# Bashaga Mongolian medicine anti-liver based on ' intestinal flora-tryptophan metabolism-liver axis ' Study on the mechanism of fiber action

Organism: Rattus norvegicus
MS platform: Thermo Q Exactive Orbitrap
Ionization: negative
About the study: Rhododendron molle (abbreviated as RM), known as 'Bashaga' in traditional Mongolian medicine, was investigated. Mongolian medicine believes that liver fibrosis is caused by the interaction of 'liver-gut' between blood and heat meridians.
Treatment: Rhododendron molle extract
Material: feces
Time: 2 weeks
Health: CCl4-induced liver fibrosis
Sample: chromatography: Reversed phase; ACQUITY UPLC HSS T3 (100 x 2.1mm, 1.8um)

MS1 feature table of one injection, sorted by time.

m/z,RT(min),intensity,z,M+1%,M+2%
231.9157,1.13,9.5e4,-,-,-
113.9250,1.13,9.5e4,-,-,-
236.9679,1.13,6.9e4,-,-,-
178.9481,1.13,6.9e4,-,-,-
264.9632,1.13,6.5e4,-,-,-
281.9174,1.16,5.7e5,-,-,-
390.9331,1.16,5.4e5,-,-,-
276.9538,1.16,5.2e5,-,-,-
389.8863,1.16,5.1e5,1,25,22
148.9486,1.16,5.0e5,1,13,54
322.9166,1.16,4.2e5,1,8,-
376.9102,1.16,3.8e5,-,-,-
234.9347,1.16,3.2e5,-,-,-
184.9025,1.16,3.1e5,-,-,-
278.9150,1.16,2.9e5,-,-,-
266.9247,1.16,2.9e5,-,-,-
321.8980,1.16,2.8e5,-,-,-
344.8890,1.16,2.8e5,1,27,-
476.9204,1.16,2.7e5,1,45,-
276.9138,1.16,2.6e5,-,-,-
420.8887,1.16,2.6e5,-,-,-
316.8940,1.16,2.4e5,-,-,-
375.9344,1.16,2.3e5,-,-,-
412.8641,1.16,2.3e5,-,-,-
236.9319,1.16,2.2e5,-,-,-
428.8411,1.16,2.1e5,-,-,-
420.9203,1.16,2.1e5,-,-,-
278.9073,1.16,2.0e5,-,-,-
310.9338,1.16,2.0e5,-,-,-
165.9389,1.16,1.9e5,-,-,-
131.9776,1.16,1.9e5,-,-,-
405.8639,1.16,1.9e5,-,-,-
332.9379,1.16,1.6e5,-,-,-
434.8667,1.16,1.5e5,-,-,-
414.8619,1.16,1.4e5,-,-,-
147.9727,1.16,1.4e5,-,-,-
361.8912,1.16,1.4e5,-,-,-
519.8445,1.16,1.3e5,-,-,-
293.9040,1.16,1.2e5,-,-,-
435.8822,1.16,1.2e5,-,-,-
